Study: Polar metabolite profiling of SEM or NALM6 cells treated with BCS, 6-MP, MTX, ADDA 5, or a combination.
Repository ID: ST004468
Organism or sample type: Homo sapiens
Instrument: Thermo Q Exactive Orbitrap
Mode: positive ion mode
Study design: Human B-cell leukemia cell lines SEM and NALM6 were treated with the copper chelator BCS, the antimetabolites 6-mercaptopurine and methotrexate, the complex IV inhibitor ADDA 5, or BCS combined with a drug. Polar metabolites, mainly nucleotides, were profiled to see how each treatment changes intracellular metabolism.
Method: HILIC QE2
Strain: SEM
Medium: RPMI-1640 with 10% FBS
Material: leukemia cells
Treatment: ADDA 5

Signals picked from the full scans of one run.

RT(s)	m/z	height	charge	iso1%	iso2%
439	315.118	2.5e5	-	-	-
439	527.096	2.5e5	-	-	-
439	403.079	2.4e5	-	-	-
439	248.112	2.3e5	-	-	-
439	515.059	2.3e5	-	-	-
439	401.081	2.1e5	-	-	-
439	228.098	2.1e5	-	-	-
439	269.113	2.1e5	-	-	-
439	554.106	2.0e5	-	-	-
439	367.059	2.0e5	-	-	-
439	423.048	2.0e5	-	-	-
439	345.092	1.9e5	-	-	-
439	177.066	1.9e5	-	-	-
439	388.134	1.8e5	-	-	-
439	322.103	1.8e5	-	-	-
439	241.045	1.7e5	-	-	-
439	445.108	1.7e5	-	-	-
439	171.040	1.7e5	-	-	-
439	179.081	1.5e5	-	-	-
439	166.061	1.5e5	-	-	-
441	140.082	1.7e6	-	-	-
441	81.045	1.4e6	-	-	-
442	155.010	2.8e5	-	-	-
442	378.103	1.4e5	-	-	-
442	368.108	1.4e5	-	-	-
442	348.092	1.3e5	-	-	-
444	261.108	1.4e6	1	15	-
444	319.065	9.0e5	-	-	-
444	155.045	7.9e5	-	-	-
444	175.071	7.5e5	-	-	-
444	239.066	6.0e5	-	-	-
444	241.154	4.5e5	-	-	-
444	372.139	3.9e5	-	-	-
444	786.163	3.1e5	-	-	-
444	328.063	2.9e5	-	-	-
444	438.123	2.5e5	-	-	-
444	302.097	2.4e5	-	-	-
444	383.053	2.3e5	-	-	-
444	277.091	2.0e5	-	-	-
444	341.047	2.0e5	-	-	-
444	166.050	1.8e5	-	-	-
444	193.061	1.8e5	-	-	-
444	210.039	1.7e5	-	-	-
444	778.513	1.4e5	-	-	-
444	178.159	1.4e5	-	-	-
445	384.152	1.3e6	-	-	-
445	211.071	9.1e5	-	-	-
445	135.102	7.7e5	-	-	-
445	379.106	6.7e5	-	-	-
445	228.050	6.1e5	-	-	-
445	144.982	5.2e5	-	-	-
445	420.331	5.0e5	-	-	-
445	291.082	4.7e5	-	-	-
445	279.058	4.0e5	-	-	-
445	345.128	3.3e5	-	-	-
445	320.078	2.1e5	-	-	-
445	164.143	1.9e5	-	-	-
445	303.118	1.9e5	-	-	-
445	336.092	1.4e5	-	-	-
447	95.024	2.1e5	-	-	-
447	194.102	1.8e5	-	-	-
447	163.133	1.6e5	-	-	-
448	220.081	1.6e6	1	10	-
448	183.029	5.9e5	-	-	-
448	113.035	5.4e5	-	-	-
448	228.062	5.3e5	-	-	-
448	381.044	3.6e5	-	-	-
448	399.250	1.8e5	-	-	-
448	127.039	1.5e5	-	-	-
448	161.096	1.4e5	-	-	-
449	111.092	7.7e5	-	-	-
449	126.103	4.6e5	-	-	-
449	196.119	3.7e5	-	-	-
449	263.064	3.3e5	-	-	-
449	118.065	3.2e5	-	-	-
449	103.087	2.8e5	-	-	-
449	189.123	1.8e5	-	-	-
449	245.055	1.7e5	-	-	-
449	170.081	1.6e5	-	-	-
449	152.034	1.3e5	-	-	-
451	83.060	1.2e6	-	-	-
451	163.098	1.2e6	-	-	-
451	101.071	7.8e5	-	-	-
451	179.093	7.5e5	-	-	-
451	87.092	6.8e5	-	-	-
451	123.079	5.8e5	-	-	-
451	137.082	5.0e5	-	-	-
451	167.093	4.1e5	-	-	-
451	178.109	3.2e5	-	-	-
451	113.071	3.0e5	-	-	-
451	122.071	2.9e5	-	-	-
451	125.082	2.9e5	-	-	-
451	116.082	2.0e5	-	-	-
451	154.097	1.9e5	-	-	-
451	130.098	1.9e5	-	-	-
451	95.060	1.9e5	-	-	-
451	197.103	1.5e5	-	-	-
451	147.076	1.5e5	-	-	-
452	129.064	5.0e5	-	-	-
452	286.062	4.7e5	-	-	-
452	149.044	3.7e5	-	-	-
452	547.127	2.3e5	-	-	-
452	421.037	2.0e5	-	-	-
452	453.173	1.9e5	-	-	-
452	181.049	1.6e5	-	-	-
452	139.039	1.5e5	-	-	-
452	125.023	1.5e5	-	-	-
452	348.103	1.3e5	-	-	-
454	188.101	1.6e6	-	-	-
454	197.044	1.3e6	1	11	-
454	119.049	1.1e6	-	-	-
454	169.061	9.5e5	-	-	-
454	221.113	9.0e5	-	-	-
454	147.044	8.1e5	-	-	-
454	174.076	7.5e5	-	-	-
454	144.096	4.7e5	-	-	-
454	154.050	4.2e5	-	-	-
454	308.133	3.6e5	-	-	-
454	321.128	3.4e5	-	-	-
454	185.044	3.3e5	-	-	-
454	279.070	3.0e5	-	-	-
454	143.034	3.0e5	-	-	-
454	129.092	2.7e5	-	-	-
454	318.118	2.6e5	-	-	-
454	87.044	2.4e5	-	-	-
454	215.103	2.2e5	-	-	-
454	450.170	2.2e5	-	-	-
454	129.102	2.1e5	-	-	-
454	131.081	2.0e5	-	-	-
454	220.101	1.8e5	-	-	-
454	168.069	1.5e5	-	-	-
455	142.096	7.3e5	-	-	-
455	280.136	5.5e5	-	-	-
455	155.034	5.2e5	-	-	-
455	141.018	3.8e5	-	-	-
455	409.117	3.0e5	-	-	-
455	179.034	2.2e5	-	-	-
455	366.139	1.9e5	-	-	-
455	146.980	1.9e5	-	-	-
455	260.087	1.8e5	-	-	-
455	399.070	1.6e5	-	-	-
455	257.090	1.6e5	-	-	-
455	91.054	1.6e5	-	-	-
457	209.044	7.5e5	-	-	-
457	113.023	4.9e5	-	-	-
457	173.044	4.0e5	-	-	-
457	333.128	3.7e5	-	-	-
457	289.072	2.6e5	-	-	-
457	316.113	2.6e5	-	-	-
457	136.112	2.5e5	-	-	-
457	233.113	2.5e5	-	-	-
457	301.031	2.2e5	-	-	-
457	377.088	2.0e5	-	-	-
457	326.084	1.8e5	-	-	-
457	147.092	1.7e5	-	-	-
457	229.154	1.3e5	-	-	-
457	371.071	1.3e5	-	-	-
458	227.055	1.6e6	-	-	-
458	202.071	1.5e6	1	11	-
458	184.060	1.2e6	1	9	-
458	269.099	9.8e5	-	-	-
458	428.093	3.9e5	-	-	-
458	116.042	2.2e5	-	-	-
458	399.146	2.0e5	-	-	-
458	555.111	1.7e5	-	-	-
458	267.047	1.3e5	-	-	-
460	225.072	7.0e5	-	-	-
460	150.076	5.4e5	-	-	-
460	156.065	3.4e5	-	-	-
460	390.120	2.7e5	-	-	-
460	166.050	2.0e5	-	-	-
460	199.060	1.7e5	-	-	-
461	296.131	5.3e5	-	-	-
461	138.055	3.3e5	-	-	-
461	788.614	3.2e5	-	-	-
461	253.104	2.6e5	-	-	-
461	85.028	2.6e5	-	-	-
463	291.118	3.3e5	-	-	-
463	274.092	3.0e5	-	-	-
463	389.118	2.3e5	-	-	-
463	319.020	2.0e5	-	-	-
463	198.076	1.9e5	-	-	-
463	308.087	1.6e5	-	-	-
463	150.055	1.4e5	-	-	-
463	255.060	1.3e5	-	-	-
463	183.040	1.3e5	-	-	-
464	258.060	1.2e6	1	14	-
464	252.107	7.3e5	-	-	-
464	302.086	5.8e5	-	-	-
464	132.065	5.2e5	-	-	-
464	125.071	4.1e5	-	-	-
464	240.050	3.4e5	-	-	-
464	148.097	2.8e5	-	-	-
464	580.068	2.7e5	-	-	-
464	553.123	1.9e5	-	-	-
464	208.103	1.9e5	-	-	-
464	338.044	1.4e5	-	-	-
464	130.086	1.3e5	-	-	-
466	226.180	9.5e5	-	-	-
466	126.055	5.3e5	-	-	-
